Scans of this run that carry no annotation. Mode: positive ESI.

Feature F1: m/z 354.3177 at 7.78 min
mass=81.069 | int=31
mass=95.016 | int=31
mass=113.078 | int=46
mass=121.068 | int=29
mass=144.118 | int=36
mass=266.124 | int=31
mass=279.169 | int=28
mass=303.052 | int=28
mass=313.290 | int=36
mass=331.302 | int=100
mass=332.309 | int=42
mass=351.384 | int=29
mass=352.182 | int=29
mass=354.318 | int=77

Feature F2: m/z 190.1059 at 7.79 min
mass=87.043 | int=55
mass=89.045 | int=26
mass=108.056 | int=33
mass=125.062 | int=34
mass=130.086 | int=50
mass=131.093 | int=28
mass=149.078 | int=27
mass=164.077 | int=25
mass=172.082 | int=37
mass=172.954 | int=19
mass=173.077 | int=26
mass=187.128 | int=10
mass=188.081 | int=33
mass=190.110 | int=100

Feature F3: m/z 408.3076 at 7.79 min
mass=97.103 | int=53
mass=128.827 | int=35
mass=171.142 | int=34
mass=220.169 | int=38
mass=221.175 | int=88
mass=222.179 | int=39
mass=238.777 | int=37
mass=250.180 | int=100
mass=250.233 | int=33
mass=266.169 | int=36
mass=291.283 | int=32
mass=360.331 | int=40
mass=362.302 | int=41
mass=406.328 | int=59

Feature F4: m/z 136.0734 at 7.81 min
mass=94.063 | int=20
mass=96.083 | int=33
mass=99.130 | int=25
mass=107.091 | int=27
mass=109.075 | int=27
mass=117.962 | int=22
mass=136.074 | int=100

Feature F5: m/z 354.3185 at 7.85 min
mass=101.045 | int=23
mass=111.019 | int=22
mass=127.095 | int=24
mass=145.106 | int=24
mass=273.159 | int=26
mass=313.307 | int=52
mass=314.297 | int=22
mass=320.265 | int=25
mass=322.687 | int=27
mass=331.303 | int=100
mass=332.303 | int=26
mass=332.972 | int=24
mass=352.260 | int=35
mass=354.319 | int=72

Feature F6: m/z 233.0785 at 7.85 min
mass=84.057 | int=30
mass=87.047 | int=24
mass=90.977 | int=27
mass=96.933 | int=14
mass=99.130 | int=30
mass=139.983 | int=17
mass=172.066 | int=16
mass=172.098 | int=50
mass=173.106 | int=26
mass=191.089 | int=16
mass=215.772 | int=2
mass=233.076 | int=100

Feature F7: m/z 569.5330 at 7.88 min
mass=113.079 | int=52
mass=125.131 | int=28
mass=234.137 | int=30
mass=254.092 | int=34
mass=337.100 | int=52
mass=339.282 | int=30
mass=521.352 | int=29
mass=537.777 | int=34
mass=545.379 | int=45
mass=551.286 | int=28
mass=551.542 | int=56
mass=552.538 | int=41
mass=554.493 | int=28
mass=569.528 | int=100

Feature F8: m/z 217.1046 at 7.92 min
mass=80.951 | int=19
mass=107.049 | int=15
mass=148.083 | int=14
mass=158.079 | int=15
mass=159.113 | int=14
mass=172.093 | int=9
mass=173.072 | int=14
mass=175.953 | int=17
mass=176.117 | int=9
mass=177.055 | int=13
mass=198.193 | int=14
mass=202.100 | int=9
mass=203.913 | int=15
mass=217.105 | int=100

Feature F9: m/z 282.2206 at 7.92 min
mass=101.060 | int=27
mass=107.082 | int=23
mass=125.142 | int=27
mass=141.980 | int=23
mass=164.936 | int=32
mass=177.131 | int=24
mass=185.083 | int=22
mass=205.959 | int=23
mass=223.248 | int=25
mass=225.146 | int=23
mass=226.105 | int=32
mass=249.162 | int=24
mass=255.125 | int=23
mass=282.223 | int=100

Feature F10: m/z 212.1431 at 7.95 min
mass=89.058 | int=23
mass=97.101 | int=32
mass=105.035 | int=14
mass=130.090 | int=32
mass=131.069 | int=24
mass=149.057 | int=28
mass=155.051 | int=24
mass=170.093 | int=36
mass=177.110 | int=30
mass=195.120 | int=12
mass=195.159 | int=24
mass=196.108 | int=21
mass=212.146 | int=100

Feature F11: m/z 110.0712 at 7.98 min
mass=99.515 | int=82
mass=99.611 | int=53
mass=108.523 | int=100
mass=110.067 | int=90

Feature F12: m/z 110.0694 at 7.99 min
mass=87.004 | int=66
mass=110.067 | int=100

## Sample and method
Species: Homo sapiens
Mass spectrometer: maXis (Bruker Daltonics maXis series)
Preparation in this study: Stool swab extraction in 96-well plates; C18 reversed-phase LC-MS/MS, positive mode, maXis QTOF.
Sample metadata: material: human stool
Study: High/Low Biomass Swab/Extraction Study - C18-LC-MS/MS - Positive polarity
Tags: HighBiomass, LowBiomass
